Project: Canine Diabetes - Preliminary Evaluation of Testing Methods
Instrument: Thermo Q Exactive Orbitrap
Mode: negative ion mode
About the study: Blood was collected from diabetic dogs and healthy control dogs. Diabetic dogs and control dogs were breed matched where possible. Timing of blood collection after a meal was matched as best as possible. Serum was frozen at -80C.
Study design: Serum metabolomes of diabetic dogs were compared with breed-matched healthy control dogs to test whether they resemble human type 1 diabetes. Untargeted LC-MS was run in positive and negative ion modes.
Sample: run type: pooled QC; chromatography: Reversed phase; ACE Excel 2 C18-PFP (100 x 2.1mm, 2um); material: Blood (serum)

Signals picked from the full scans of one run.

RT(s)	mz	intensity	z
134	138.971	2.2e5	-
134	149.009	2.1e5	-
134	168.981	1.9e5	-
134	163.007	1.3e5	-
134	209.013	1.3e5	-
134	287.063	1.3e5	1
134	120.997	1.3e5	-
134	257.052	1.1e5	-
134	246.989	9.2e4	-
134	94.980	8.2e4	-
134	188.999	6.0e4	-
134	152.986	5.9e4	-
134	147.012	5.6e4	-
134	199.028	5.6e4	-
134	308.915	3.9e4	-
134	263.001	3.7e4	-
134	112.955	3.7e4	-
134	258.916	3.6e4	-
134	90.986	3.6e4	-
134	179.002	1.4e5	-
134	193.017	1.1e5	-
134	338.970	9.4e4	-
134	277.033	7.3e4	-
134	331.053	5.2e4	-
134	231.895	4.9e4	-
134	226.928	4.2e4	-
134	231.932	4.0e4	-
134	279.031	3.4e4	-
135	103.003	9.6e4	-
135	176.961	7.5e4	-
135	206.972	7.1e4	-
135	286.933	5.1e4	-
135	118.981	4.5e4	-
135	320.886	3.8e4	-
135	148.991	3.7e4	-
135	119.017	3.7e4	-
135	308.936	3.7e4	-
135	198.936	2.1e5	-
135	140.986	8.1e4	-
135	132.868	5.9e4	-
135	170.941	4.7e4	-
135	102.020	3.4e4	-
136	76.039	1.5e5	-
136	204.986	6.5e4	-
136	156.963	5.4e4	-
136	211.002	7.3e4	-
136	299.917	3.3e4	-
136	140.969	5.9e4	-
136	120.029	2.1e5	-
136	189.020	1.5e5	-
136	178.958	9.9e4	-
136	103.022	7.0e4	-
136	272.972	3.7e4	-
137	88.899	9.1e4	-
137	143.015	4.2e4	-
137	100.988	1.2e5	-
138	92.007	1.6e5	-
138	257.819	5.0e4	-
138	255.822	5.3e4	-
138	103.040	4.1e4	-
139	88.965	2.2e5	-
142	232.974	1.7e5	1
142	89.075	1.2e5	-
142	256.901	3.8e4	-
142	88.899	1.4e5	-
144	88.901	8.7e4	-
146	89.011	1.6e5	-
147	115.999	3.5e4	-
148	89.075	1.2e5	-
149	88.901	7.2e4	-
149	100.988	1.4e5	-
150	164.836	7.1e4	-
150	221.941	1.2e5	-
150	120.002	3.4e4	-
150	231.955	3.6e4	-
151	160.842	2.2e5	-
151	88.899	1.1e5	-
152	266.065	4.1e4	-
152	266.945	3.7e4	-
152	148.955	1.4e5	-
152	92.007	1.4e5	-
152	282.038	4.4e4	-
152	391.033	4.2e4	-
153	162.839	2.2e5	-
153	88.901	6.2e4	-
153	89.077	5.2e4	-
155	344.880	6.5e4	-
157	88.899	1.2e5	-
157	89.077	6.2e4	-
159	89.075	1.3e5	-
160	88.965	2.4e5	-
160	100.988	1.4e5	-
161	222.936	1.1e5	-
163	89.075	1.8e5	-
164	88.899	1.6e5	-
164	150.963	1.0e5	-
165	100.988	1.5e5	-
167	89.075	1.2e5	-
167	88.901	4.3e4	-
168	246.945	5.2e4	-
